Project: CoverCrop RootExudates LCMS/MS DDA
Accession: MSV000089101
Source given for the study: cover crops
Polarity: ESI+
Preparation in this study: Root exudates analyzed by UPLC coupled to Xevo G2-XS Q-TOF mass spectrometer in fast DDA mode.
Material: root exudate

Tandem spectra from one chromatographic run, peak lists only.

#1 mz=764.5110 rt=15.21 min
productMz <- c(282.0567, 351.0390, 383.6963, 556.9121, 598.3340, 702.6555, 703.8356, 724.9908, 764.5179)
i <- c(0.092, 0.083, 0.197, 0.156, 0.101, 0.110, 0.083, 0.119, 1.000)

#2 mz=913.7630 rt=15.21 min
productMz <- c(333.2349, 418.9785, 587.4995, 615.4946, 669.6247, 699.5611, 784.9312, 850.7253, 854.4432, 874.9785)
i <- c(0.928, 1.000, 0.391, 0.348, 0.319, 0.304, 0.304, 0.304, 0.507, 0.290)

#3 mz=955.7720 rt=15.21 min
productMz <- c(482.1458, 512.0751, 585.4324, 655.6014, 657.5262, 709.4976, 798.6332, 871.4445, 871.4974, 955.7700)
i <- c(0.049, 0.053, 0.040, 0.045, 0.033, 0.049, 0.042, 0.035, 0.069, 1.000)

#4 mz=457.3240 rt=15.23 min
productMz <- c(193.0932, 245.0024, 249.1103, 261.1422, 287.1505, 349.2517, 385.1400, 392.3302, 440.9680)
i <- c(1.000, 0.526, 0.711, 0.500, 0.658, 0.526, 0.711, 0.789, 0.474)

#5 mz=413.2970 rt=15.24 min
productMz <- c(131.0726, 135.0009, 136.1142, 221.1218, 247.0540, 297.1161, 299.2058, 318.1377, 326.9643, 327.1499)
i <- c(0.743, 0.514, 0.571, 1.000, 0.686, 0.686, 0.543, 0.514, 0.571, 0.772)

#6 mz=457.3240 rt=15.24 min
productMz <- c(107.9641, 118.8534, 140.0770, 167.0754, 200.2023, 273.1366, 355.1876, 417.1820)
i <- c(0.353, 0.549, 1.000, 0.353, 0.432, 0.373, 0.490, 0.569)

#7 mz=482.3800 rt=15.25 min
productMz <- c(89.0621, 133.0924, 269.0345, 271.0940, 315.1619, 395.2613, 399.1302, 441.3011, 442.3029, 443.0858)
i <- c(0.107, 0.145, 0.056, 0.051, 0.051, 0.056, 0.063, 1.000, 0.182, 0.053)

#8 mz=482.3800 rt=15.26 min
productMz <- c(59.0478, 89.0625, 133.0850, 142.9785, 273.1468, 283.1872, 315.1611, 357.1445, 441.3005, 442.3066)
i <- c(0.069, 0.067, 0.039, 0.048, 0.044, 0.071, 0.089, 0.059, 1.000, 0.099)

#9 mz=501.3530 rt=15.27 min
productMz <- c(89.0588, 104.1265, 135.0910, 142.9677, 151.1085, 295.1729, 296.1956, 326.9587, 331.1288, 375.1330)
i <- c(0.287, 0.230, 0.632, 0.701, 0.276, 1.000, 0.563, 0.230, 0.379, 0.379)

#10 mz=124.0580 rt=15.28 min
productMz <- c(83.0592, 83.0652, 107.0606)
i <- c(1.000, 0.159, 0.412)

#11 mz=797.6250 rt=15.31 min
productMz <- c(125.0165, 425.0656, 425.7774, 540.6942, 563.3806, 570.3731, 639.5310, 699.3571, 770.4880, 797.6301)
i <- c(0.052, 0.113, 0.074, 0.072, 0.055, 0.138, 0.055, 0.055, 0.055, 1.000)

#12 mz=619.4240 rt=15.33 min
productMz <- c(146.9922, 205.1563, 305.2049, 353.6903, 376.9461, 402.2922, 520.9189, 529.1824, 563.2005, 601.5638)
i <- c(0.741, 0.778, 0.667, 1.000, 0.667, 0.815, 0.667, 0.667, 0.741, 0.889)

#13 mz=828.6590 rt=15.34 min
productMz <- c(222.0942, 232.9032, 362.0148, 369.2368, 451.4476, 465.1949, 475.4228, 669.6107, 697.4527, 744.9667)
i <- c(0.375, 0.375, 0.406, 0.719, 0.375, 0.437, 1.000, 0.390, 0.390, 0.406)

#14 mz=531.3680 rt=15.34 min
productMz <- c(179.1485, 229.9069, 259.1259, 404.1550, 450.9676, 490.9704)
i <- c(0.517, 0.550, 0.317, 0.350, 0.467, 1.000)

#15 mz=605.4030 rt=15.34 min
productMz <- c(156.9437, 195.1191, 243.9439, 347.2283, 363.0003, 389.2672, 439.2098)
i <- c(0.677, 0.677, 0.838, 0.710, 0.774, 1.000, 0.613)

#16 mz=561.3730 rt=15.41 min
productMz <- c(150.0865, 480.9513, 559.3685, 559.5060)
i <- c(0.923, 0.731, 0.769, 1.000)

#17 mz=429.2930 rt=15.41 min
productMz <- c(158.9666, 191.1423, 247.9242, 277.1432, 385.3136)
i <- c(0.660, 0.404, 0.830, 0.532, 1.000)

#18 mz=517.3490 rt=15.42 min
productMz <- c(167.0517, 205.0430, 263.0876, 289.1373, 297.9802, 311.1702, 422.0493, 432.2899, 470.2097, 499.2443)
i <- c(0.558, 0.366, 0.423, 0.346, 0.346, 0.461, 0.404, 0.481, 1.000, 0.481)

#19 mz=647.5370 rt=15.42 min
productMz <- c(255.0092, 301.1744, 387.1165)
i <- c(1.000, 0.947, 0.947)

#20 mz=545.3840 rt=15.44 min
productMz <- c(117.0550, 165.1670, 199.1773, 216.1215, 260.0536, 285.0720, 371.1437, 381.1770, 504.8212, 517.3078)
i <- c(0.645, 0.677, 0.839, 0.871, 0.806, 1.000, 0.613, 0.774, 0.839, 0.645)

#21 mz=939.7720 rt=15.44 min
productMz <- c(527.3250, 645.1893, 808.5468, 825.6652, 855.1066, 939.7684)
i <- c(0.045, 0.038, 0.049, 0.043, 0.043, 1.000)

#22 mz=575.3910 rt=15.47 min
productMz <- c(117.0975, 219.1031, 226.9662, 229.2084, 282.0187, 308.9828, 442.2881, 470.9419, 531.3147, 538.7209)
i <- c(0.667, 0.432, 1.000, 0.370, 0.309, 0.358, 0.296, 0.296, 0.259, 0.444)

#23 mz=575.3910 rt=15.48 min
productMz <- c(281.2343, 514.2308)
i <- c(0.943, 1.000)

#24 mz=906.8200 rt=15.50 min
productMz <- c(355.0555, 355.0731, 369.3877, 371.0899, 415.0410, 429.0794, 429.1010, 430.0861, 430.0987, 890.2410)
i <- c(0.181, 0.336, 0.289, 0.202, 0.188, 1.000, 0.550, 0.270, 0.606, 0.390)

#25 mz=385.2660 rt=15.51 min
productMz <- c(86.0950, 133.0683, 170.9677, 184.1698, 234.0686, 241.0650, 257.1854, 259.0979, 267.0387, 344.1829)
i <- c(0.625, 0.500, 0.500, 0.500, 0.650, 0.500, 0.575, 0.600, 1.000, 0.500)

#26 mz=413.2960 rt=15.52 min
productMz <- c(173.1310, 175.0426, 178.0513, 192.0592, 217.1001, 219.1385)
i <- c(0.939, 1.000, 0.576, 0.606, 0.697, 0.666)

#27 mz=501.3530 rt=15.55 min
productMz <- c(135.0809, 195.9144, 243.1492, 295.1673, 295.1879, 386.1013)
i <- c(0.538, 0.590, 0.769, 0.487, 1.000, 0.538)

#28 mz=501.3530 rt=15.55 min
productMz <- c(259.0961, 263.1243, 274.1031, 277.1578, 295.1754, 333.1409, 440.9126, 462.2188, 484.4528, 493.3150)
i <- c(0.605, 0.382, 0.342, 0.566, 1.000, 0.487, 0.329, 0.237, 0.303, 0.250)

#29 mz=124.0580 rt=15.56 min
productMz <- c(66.0395, 83.0602, 107.0671, 109.0688)
i <- c(0.493, 1.000, 0.314, 0.136)

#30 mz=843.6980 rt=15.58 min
productMz <- c(277.1465, 456.3003, 470.9798, 615.5110, 682.8492, 688.9553, 708.9775, 749.3779, 783.7200, 843.7098)
i <- c(0.075, 0.077, 0.046, 0.048, 0.048, 0.048, 0.051, 0.048, 0.063, 1.000)

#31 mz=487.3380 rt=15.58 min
productMz <- c(145.9944, 257.1098, 299.1302)
i <- c(1.000, 1.000, 1.000)

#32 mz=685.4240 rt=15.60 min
productMz <- c(243.9367, 263.1927, 320.9333, 387.0872, 407.0929, 459.2805, 604.9453, 644.9462, 672.6766, 672.7664)
i <- c(0.526, 0.711, 0.631, 0.579, 0.473, 1.000, 0.579, 0.526, 0.473, 0.526)

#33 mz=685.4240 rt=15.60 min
productMz <- c(309.1995, 355.0663, 389.3041, 400.1817, 431.0950, 441.3431, 604.9003, 646.7298)
i <- c(0.782, 0.913, 0.782, 0.782, 1.000, 0.782, 0.913, 0.913)

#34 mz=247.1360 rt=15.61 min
productMz <- c(107.0611, 124.0842, 124.0934, 125.0861, 125.0930, 128.0609, 148.0847, 149.0992, 204.1533, 243.1678)
i <- c(0.212, 1.000, 0.745, 0.073, 0.076, 0.094, 0.170, 0.102, 0.044, 0.034)

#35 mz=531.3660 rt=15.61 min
productMz <- c(107.9686, 133.9774, 242.9893, 243.9415, 253.1449, 260.9317, 281.0439, 448.2861, 450.9671)
i <- c(0.645, 0.580, 0.742, 0.935, 0.806, 0.580, 1.000, 0.677, 0.613)

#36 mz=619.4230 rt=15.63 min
productMz <- c(239.1527, 245.0202, 423.9019, 445.0389, 467.2359, 534.9564, 536.9846, 575.1723, 589.8751, 607.7803)
i <- c(1.000, 0.556, 0.500, 0.639, 0.694, 0.556, 0.528, 0.556, 0.500, 0.639)

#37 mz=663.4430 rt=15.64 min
productMz <- c(439.2082, 495.2588, 495.2783, 551.3340, 552.3352, 607.3926, 607.4372, 608.3893, 608.4070, 663.4501)
i <- c(0.150, 0.129, 0.103, 1.000, 0.262, 0.829, 0.044, 0.151, 0.130, 0.336)

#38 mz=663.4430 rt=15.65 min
productMz <- c(235.0636, 491.2641, 495.2637, 551.3185, 551.3406, 552.3173, 552.3389, 584.9620, 607.3942, 608.3950)
i <- c(0.080, 0.058, 0.204, 0.104, 0.692, 0.070, 0.210, 0.074, 1.000, 0.389)

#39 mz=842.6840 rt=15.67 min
productMz <- c(253.0681, 279.0849, 547.8680, 710.0657, 732.5048, 783.5252, 786.4799, 825.7928, 840.3230, 842.6836)
i <- c(0.063, 0.058, 0.053, 0.065, 0.063, 0.103, 0.053, 0.053, 0.060, 1.000)

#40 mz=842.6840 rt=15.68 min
productMz <- c(203.1013, 278.9219, 461.4048, 593.6458, 622.8430, 701.3557, 803.5782, 815.5824, 825.2980, 842.6899)
i <- c(0.066, 0.046, 0.068, 0.086, 0.051, 0.073, 0.046, 0.046, 0.049, 1.000)

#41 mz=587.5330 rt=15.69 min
productMz <- c(170.9721, 233.9137, 429.0968, 451.3106, 491.2734, 505.9762, 506.9775, 560.2859)
i <- c(0.808, 0.731, 0.769, 1.000, 0.885, 0.769, 0.731, 0.769)

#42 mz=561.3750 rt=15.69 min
productMz <- c(193.0847, 195.1257, 289.1580, 303.1907, 360.2183, 421.1865)
i <- c(0.556, 0.528, 0.500, 0.833, 0.556, 1.000)

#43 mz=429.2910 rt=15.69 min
productMz <- c(90.9780, 201.0603, 225.8812, 226.9514, 231.0938, 324.9724, 389.1371, 389.1500, 389.2522, 411.0709)
i <- c(0.550, 1.000, 0.525, 0.650, 0.550, 0.525, 0.800, 0.825, 0.500, 0.650)

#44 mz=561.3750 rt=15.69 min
productMz <- c(107.9669, 189.0491, 195.1009, 229.1360, 256.2669, 325.0509, 341.1402, 441.1694, 455.2086, 561.3831)
i <- c(0.181, 0.115, 0.109, 0.127, 0.121, 0.121, 0.127, 0.121, 0.133, 1.000)

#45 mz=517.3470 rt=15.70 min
productMz <- c(151.0827, 280.0461, 472.3638, 508.2054)
i <- c(0.900, 0.900, 1.000, 0.900)

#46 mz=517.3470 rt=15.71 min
productMz <- c(127.0404, 161.0131, 244.0927, 293.1664, 303.2328, 348.9574, 434.9472, 489.3801, 517.3486)
i <- c(0.585, 0.354, 0.479, 0.354, 0.620, 0.514, 0.656, 0.319, 1.000)

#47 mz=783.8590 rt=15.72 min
productMz <- c(185.1298, 291.1851, 317.1298, 328.2733, 541.3308, 685.4314, 757.0101, 767.7310, 775.9095, 783.8649)
i <- c(0.168, 0.154, 0.189, 0.133, 0.238, 0.133, 0.140, 0.168, 0.175, 1.000)

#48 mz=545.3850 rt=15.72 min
productMz <- c(257.1011, 291.1688, 296.1816, 309.1432, 322.3971, 359.1322, 376.1714, 464.9425, 489.2455)
i <- c(0.547, 0.476, 0.428, 0.452, 0.428, 1.000, 0.523, 0.452, 0.595)

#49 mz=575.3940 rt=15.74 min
productMz <- c(184.9800, 243.9415, 261.0677, 354.0240, 460.2199, 555.4556)
i <- c(0.621, 0.655, 0.828, 1.000, 0.828, 0.655)

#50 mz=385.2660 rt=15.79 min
productMz <- c(107.9712, 181.0864, 217.0511, 217.1012, 219.0554, 283.1274, 301.1050)
i <- c(0.436, 0.382, 0.927, 0.345, 0.364, 1.000, 0.454)

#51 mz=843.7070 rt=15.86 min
productMz <- c(293.1636, 479.3451, 503.3278, 569.3408, 641.4442, 673.9687, 734.9526, 755.7798, 843.7064)
i <- c(0.076, 0.055, 0.070, 0.064, 0.070, 0.061, 0.055, 0.055, 1.000)

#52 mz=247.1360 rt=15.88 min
productMz <- c(124.0869, 124.0931, 125.0850, 148.0874, 218.1056, 229.0407)
i <- c(1.000, 0.482, 0.057, 0.171, 0.040, 0.031)

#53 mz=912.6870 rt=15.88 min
productMz <- c(607.4329, 610.9642, 661.4468, 827.5594, 828.1410, 828.9809, 831.5767, 896.2697, 910.8895, 912.6779)
i <- c(0.073, 0.069, 0.077, 0.077, 0.069, 0.069, 0.080, 0.100, 0.077, 1.000)

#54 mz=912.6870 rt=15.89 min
productMz <- c(125.0890, 263.1581, 282.1531, 343.0142, 505.3893, 629.4875, 709.1974, 827.5228, 872.9188, 912.7002)
i <- c(0.251, 0.287, 0.263, 0.323, 0.406, 0.346, 0.275, 0.251, 0.251, 1.000)

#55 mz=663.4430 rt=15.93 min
productMz <- c(243.9353, 245.0378, 378.8777, 443.0780, 551.3270, 552.3593, 607.3793, 607.4058, 608.4099, 622.9577)
i <- c(0.294, 0.265, 0.368, 0.294, 0.632, 0.324, 1.000, 0.265, 0.338, 0.397)

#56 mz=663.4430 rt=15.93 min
productMz <- c(64.9810, 89.0623, 357.1168, 446.3015, 500.9518, 521.2350, 551.3295, 607.3806, 607.4083, 608.3960)
i <- c(0.283, 0.348, 0.261, 0.446, 0.402, 0.283, 0.706, 0.500, 0.533, 1.000)

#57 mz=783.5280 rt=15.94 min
productMz <- c(221.0785, 289.0627, 327.0420, 412.3333, 428.9097, 481.1512, 625.0951, 709.4485, 732.7377, 783.5186)
i <- c(0.090, 0.100, 0.100, 0.136, 0.126, 0.121, 0.121, 0.100, 0.095, 1.000)

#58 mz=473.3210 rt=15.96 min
productMz <- c(181.1126, 216.9901, 322.2202, 390.9598, 415.2862, 446.2536)
i <- c(0.229, 0.390, 0.305, 0.181, 0.191, 1.000)

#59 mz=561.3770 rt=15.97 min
productMz <- c(109.1015, 259.1313, 371.2740, 418.2455, 442.3038, 474.2174, 491.2453, 534.2813)
i <- c(0.468, 0.532, 0.383, 0.404, 0.383, 1.000, 0.404, 0.723)

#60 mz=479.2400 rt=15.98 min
productMz <- c(156.0593, 206.0063, 206.0299, 219.0457, 318.1738, 319.1641, 367.1436, 438.9560, 452.3301, 462.2556)
i <- c(0.384, 0.118, 0.124, 0.079, 1.000, 0.154, 0.154, 0.160, 0.118, 0.106)
